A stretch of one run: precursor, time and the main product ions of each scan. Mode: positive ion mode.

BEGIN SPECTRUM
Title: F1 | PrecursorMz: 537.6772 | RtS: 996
mz[184.0729] = 100, mz[104.1064] = 85, mz[133.0849] = 15, mz[506.2506] = 7, mz[520.2654] = 7, mz[185.0763] = 5
mz[177.1108] = 4, mz[258.1096] = 4, mz[102.0677] = 4, mz[124.0816] = 4
END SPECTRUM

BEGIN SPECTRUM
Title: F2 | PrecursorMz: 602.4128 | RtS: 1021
mz[215.1273] = 100, mz[259.1532] = 21, mz[303.1789] = 17, mz[133.0852] = 15, mz[216.1314] = 11, mz[347.2074] = 7
mz[177.1115] = 4
END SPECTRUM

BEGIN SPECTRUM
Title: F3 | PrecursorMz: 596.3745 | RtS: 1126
mz[129.0778] = 100, mz[133.0856] = 45, mz[213.1225] = 33, mz[177.1113] = 15, mz[89.0597] = 12, mz[151.0908] = 9
mz[102.0677] = 6, mz[195.1184] = 6, mz[451.2720] = 5, mz[124.0798] = 5
END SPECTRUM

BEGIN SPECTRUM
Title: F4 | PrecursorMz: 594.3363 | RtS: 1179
mz[196.1799] = 100, mz[437.2907] = 45, mz[455.3015] = 44, mz[260.1277] = 29, mz[242.1166] = 22, mz[438.2925] = 14
mz[456.3020] = 14, mz[258.2783] = 12, mz[197.1833] = 10, mz[199.1315] = 6
END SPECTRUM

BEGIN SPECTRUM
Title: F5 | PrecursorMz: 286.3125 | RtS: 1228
mz[286.3105] = 100, mz[284.3311] = 75, mz[268.2996] = 9
END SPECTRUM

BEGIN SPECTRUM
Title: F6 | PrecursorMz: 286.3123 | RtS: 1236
mz[286.3106] = 100, mz[284.3311] = 12, mz[268.2997] = 9, mz[269.3033] = 2
END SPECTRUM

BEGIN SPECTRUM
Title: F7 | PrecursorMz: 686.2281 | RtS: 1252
mz[229.9990] = 100, mz[228.0015] = 58, mz[222.1850] = 34, mz[179.1420] = 14, mz[250.1800] = 12, mz[180.1390] = 12
mz[162.0547] = 12, mz[268.1900] = 9, mz[229.0039] = 9, mz[231.0030] = 9
END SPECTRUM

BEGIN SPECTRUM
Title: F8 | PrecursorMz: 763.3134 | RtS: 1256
mz[229.9996] = 100, mz[228.0014] = 57, mz[222.1842] = 40, mz[268.1903] = 35, mz[250.1792] = 23, mz[437.0516] = 22
mz[419.0410] = 20, mz[179.1426] = 17, mz[686.2267] = 16, mz[197.1523] = 15
END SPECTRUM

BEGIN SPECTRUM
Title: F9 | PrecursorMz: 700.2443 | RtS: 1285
mz[229.9994] = 100, mz[228.0016] = 57, mz[202.0492] = 44, mz[402.0160] = 31, mz[222.1855] = 24, mz[268.1900] = 21
mz[240.1954] = 17, mz[197.1528] = 17, mz[179.1422] = 15, mz[400.0149] = 14
END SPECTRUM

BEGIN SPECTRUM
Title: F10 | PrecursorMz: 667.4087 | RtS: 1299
mz[150.0910] = 100, mz[590.3217] = 17, mz[222.1847] = 16, mz[373.1752] = 14, mz[413.2431] = 11, mz[250.1794] = 9
mz[151.0942] = 8, mz[427.2586] = 8, mz[594.3525] = 8, mz[622.3484] = 8
END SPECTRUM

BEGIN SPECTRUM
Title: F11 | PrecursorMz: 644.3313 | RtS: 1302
mz[644.3305] = 100, mz[568.3143] = 23, mz[593.2401] = 13, mz[569.3174] = 7, mz[594.2419] = 6, mz[449.2400] = 5
mz[290.1722] = 3, mz[467.2517] = 3, mz[612.3068] = 3, mz[583.2576] = 2
END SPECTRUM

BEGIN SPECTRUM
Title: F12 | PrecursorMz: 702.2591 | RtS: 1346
mz[229.9993] = 100, mz[228.0015] = 55, mz[222.1844] = 46, mz[179.1422] = 23, mz[180.1380] = 19, mz[250.1803] = 16
mz[413.2438] = 13, mz[231.0029] = 10, mz[229.0039] = 10, mz[223.1887] = 10
END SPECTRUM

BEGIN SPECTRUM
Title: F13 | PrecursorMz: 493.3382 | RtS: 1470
mz[184.0731] = 100, mz[325.2734] = 26, mz[307.2635] = 21, mz[104.1068] = 20, mz[133.0856] = 15, mz[177.1119] = 7
mz[309.2775] = 7, mz[199.1325] = 6, mz[183.1374] = 6, mz[326.2764] = 5
END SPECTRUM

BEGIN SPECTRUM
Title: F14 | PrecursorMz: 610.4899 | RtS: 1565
mz[309.2789] = 100, mz[310.2822] = 37, mz[591.2604] = 10, mz[133.0856] = 9, mz[592.2635] = 5, mz[177.1117] = 5
mz[311.2852] = 4
END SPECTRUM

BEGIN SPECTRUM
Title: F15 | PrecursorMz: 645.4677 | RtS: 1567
mz[133.0856] = 100, mz[177.1117] = 43, mz[89.0596] = 22, mz[155.0988] = 11, mz[117.0909] = 11, mz[124.0804] = 9
mz[102.0671] = 9, mz[221.1381] = 9, mz[134.0890] = 6, mz[131.0699] = 6
END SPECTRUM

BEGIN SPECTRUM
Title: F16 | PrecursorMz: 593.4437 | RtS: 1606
mz[133.0856] = 100, mz[177.1118] = 43, mz[89.0596] = 21, mz[311.2949] = 14, mz[155.0985] = 12, mz[124.0803] = 11
mz[102.0674] = 11, mz[117.0906] = 9, mz[221.1384] = 8, mz[131.0697] = 6
END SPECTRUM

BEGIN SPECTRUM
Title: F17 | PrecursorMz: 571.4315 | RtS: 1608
mz[133.0856] = 100, mz[177.1117] = 41, mz[89.0597] = 21, mz[155.0986] = 12, mz[102.0673] = 12, mz[124.0802] = 11
mz[117.0908] = 8, mz[221.1379] = 7, mz[134.0889] = 6, mz[146.0935] = 6
END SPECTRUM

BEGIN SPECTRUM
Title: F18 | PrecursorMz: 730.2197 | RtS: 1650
mz[184.0726] = 100, mz[237.0789] = 49, mz[117.0904] = 30, mz[175.1331] = 18, mz[656.5468] = 15, mz[108.0860] = 13
mz[115.0746] = 12, mz[472.3614] = 11, mz[133.0852] = 10, mz[238.0801] = 10
END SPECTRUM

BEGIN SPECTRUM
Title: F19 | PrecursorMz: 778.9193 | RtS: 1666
mz[184.0730] = 100, mz[117.0908] = 40, mz[175.1321] = 26, mz[108.0857] = 16, mz[115.0748] = 14, mz[233.1743] = 12
mz[137.1059] = 9, mz[157.1217] = 8, mz[99.0800] = 7, mz[166.1270] = 5
END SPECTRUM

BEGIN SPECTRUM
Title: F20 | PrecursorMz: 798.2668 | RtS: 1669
mz[117.0908] = 100, mz[175.1321] = 65, mz[115.0749] = 37, mz[233.1740] = 35, mz[108.0853] = 33, mz[157.1220] = 21
mz[137.1065] = 17, mz[99.0801] = 15, mz[166.1270] = 13, mz[291.2151] = 9
END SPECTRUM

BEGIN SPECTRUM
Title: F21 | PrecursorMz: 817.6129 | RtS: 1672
mz[117.0908] = 100, mz[175.1321] = 62, mz[115.0751] = 36, mz[233.1742] = 32, mz[108.0855] = 31, mz[157.1220] = 20
mz[758.5953] = 17, mz[137.1068] = 16, mz[99.0803] = 15, mz[166.1274] = 11
END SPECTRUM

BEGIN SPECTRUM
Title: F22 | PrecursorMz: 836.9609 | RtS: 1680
mz[117.0909] = 100, mz[175.1326] = 56, mz[115.0750] = 34, mz[108.0854] = 30, mz[233.1746] = 27, mz[157.1221] = 18
mz[99.0799] = 14, mz[137.1062] = 13, mz[166.1279] = 8, mz[101.0956] = 6
END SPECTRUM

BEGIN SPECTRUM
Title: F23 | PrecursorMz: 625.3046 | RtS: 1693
mz[625.3022] = 100, mz[551.2650] = 22, mz[578.2524] = 19, mz[593.2762] = 10, mz[552.2681] = 7, mz[579.2565] = 6
mz[491.2084] = 4, mz[594.2781] = 4, mz[579.5150] = 2, mz[492.2127] = 1
END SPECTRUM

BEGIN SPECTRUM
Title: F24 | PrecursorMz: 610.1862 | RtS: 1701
mz[355.0692] = 100, mz[356.0702] = 29, mz[221.0840] = 24, mz[239.0942] = 23, mz[299.0610] = 18, mz[281.0507] = 16
mz[285.0096] = 15, mz[357.0674] = 12, mz[266.9990] = 12, mz[149.0442] = 11
END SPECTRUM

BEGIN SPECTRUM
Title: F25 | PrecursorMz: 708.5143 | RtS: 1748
mz[607.3921] = 100, mz[551.3287] = 81, mz[663.4541] = 48, mz[608.3956] = 36, mz[495.2660] = 31, mz[552.3326] = 24
mz[664.4566] = 20, mz[496.2700] = 8, mz[609.3979] = 6
END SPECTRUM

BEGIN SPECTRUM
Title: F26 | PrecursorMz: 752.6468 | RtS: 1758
mz[752.6401] = 100, mz[117.0910] = 20, mz[500.3961] = 11, mz[127.1469] = 9, mz[488.3952] = 9, mz[113.1327] = 8
mz[102.1275] = 7, mz[169.1960] = 7, mz[253.2906] = 7, mz[155.1800] = 7
END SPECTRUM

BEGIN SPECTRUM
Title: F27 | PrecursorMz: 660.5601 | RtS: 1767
mz[411.3625] = 100, mz[412.3658] = 58, mz[395.3692] = 12, mz[413.3696] = 9
END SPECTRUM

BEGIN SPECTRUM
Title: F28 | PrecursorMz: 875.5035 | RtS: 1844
mz[639.2805] = 100, mz[621.2725] = 62, mz[640.2845] = 39, mz[622.2751] = 25, mz[561.2491] = 17, mz[589.2454] = 14
mz[562.2531] = 9, mz[857.4838] = 8, mz[641.2869] = 7, mz[858.4871] = 6
END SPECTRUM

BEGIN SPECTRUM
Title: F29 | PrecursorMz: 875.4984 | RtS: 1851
mz[621.2710] = 100, mz[639.2820] = 88, mz[622.2756] = 37, mz[640.2863] = 36, mz[857.4885] = 22, mz[561.2490] = 22
mz[589.2460] = 19, mz[858.4889] = 14, mz[590.2498] = 8, mz[562.2521] = 8
END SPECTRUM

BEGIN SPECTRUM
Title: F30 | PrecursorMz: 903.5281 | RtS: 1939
mz[621.2714] = 100, mz[639.2823] = 73, mz[622.2749] = 39, mz[640.2844] = 33, mz[561.2494] = 29, mz[589.2428] = 27
mz[885.5226] = 12, mz[562.2532] = 12, mz[590.2471] = 11, mz[886.5163] = 8
END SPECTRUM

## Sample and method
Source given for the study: freshwater phytoplankton environmental sample
Mass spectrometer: impact
This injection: setting: eutrophic fishpond; extract: 75% methanol in water; method: C18 reversed-phase, ESI positive, Bruker Impact HD QTOF; material: plankton net biomass from pond surface water
Dataset: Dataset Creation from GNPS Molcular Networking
